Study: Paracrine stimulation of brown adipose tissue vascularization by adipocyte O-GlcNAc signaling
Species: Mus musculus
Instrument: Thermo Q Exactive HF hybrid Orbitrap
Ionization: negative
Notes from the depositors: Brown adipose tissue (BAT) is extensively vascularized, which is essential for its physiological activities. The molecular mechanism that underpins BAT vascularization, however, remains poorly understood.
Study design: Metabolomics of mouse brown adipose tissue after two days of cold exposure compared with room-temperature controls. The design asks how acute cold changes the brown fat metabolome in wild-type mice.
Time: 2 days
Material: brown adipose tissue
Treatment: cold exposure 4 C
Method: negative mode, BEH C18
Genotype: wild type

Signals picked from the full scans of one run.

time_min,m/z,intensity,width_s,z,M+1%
9.91,113.071,1.4e5,3,-,-
9.91,263.165,9.9e4,28,-,-
9.91,659.508,9.2e4,4,1,57
9.91,947.615,8.7e4,2,-,-
9.91,269.131,5.3e4,7,-,-
9.91,249.186,4.7e4,2,-,-
9.91,427.158,3.7e4,4,-,-
9.91,171.066,3.1e4,15,-,-
9.91,225.061,2.9e4,5,-,-
9.91,105.019,2.0e4,5,-,-
9.91,141.019,2.0e4,7,-,-
9.92,389.246,3.6e5,3,1,27
9.92,520.265,3.1e5,3,1,23
9.92,600.323,2.8e5,2,-,-
9.93,115.823,2.3e5,4,-,-
9.93,489.277,1.3e5,2,-,-
9.93,373.240,1.0e5,4,-,-
9.93,164.072,5.2e4,17,-,-
9.93,129.019,3.4e4,17,-,-
9.93,743.545,2.9e4,8,-,-
9.94,531.269,3.4e5,3,1,25
9.94,631.474,1.2e5,3,-,-
9.94,168.989,6.4e4,16,-,-
9.95,635.508,2.3e5,3,1,51
9.95,259.243,2.1e5,3,-,-
9.95,130.944,7.3e4,6,-,-
9.95,129.976,3.8e4,2,-,-
9.96,301.779,2.7e5,3,-,-
9.96,304.697,2.5e5,2,-,-
9.96,76.061,1.9e5,3,-,-
9.96,349.239,1.7e5,3,-,-
9.96,302.985,1.6e5,6,-,-
9.96,355.246,7.3e4,2,-,-
9.96,185.082,3.8e4,23,-,-
9.96,88.040,3.8e4,306,-,-
9.97,513.298,1.8e5,3,-,-
9.97,241.217,1.3e5,3,-,-
9.97,395.262,9.7e4,7,-,-
9.98,407.257,2.6e5,2,-,-
9.98,206.970,9.8e4,6,-,-
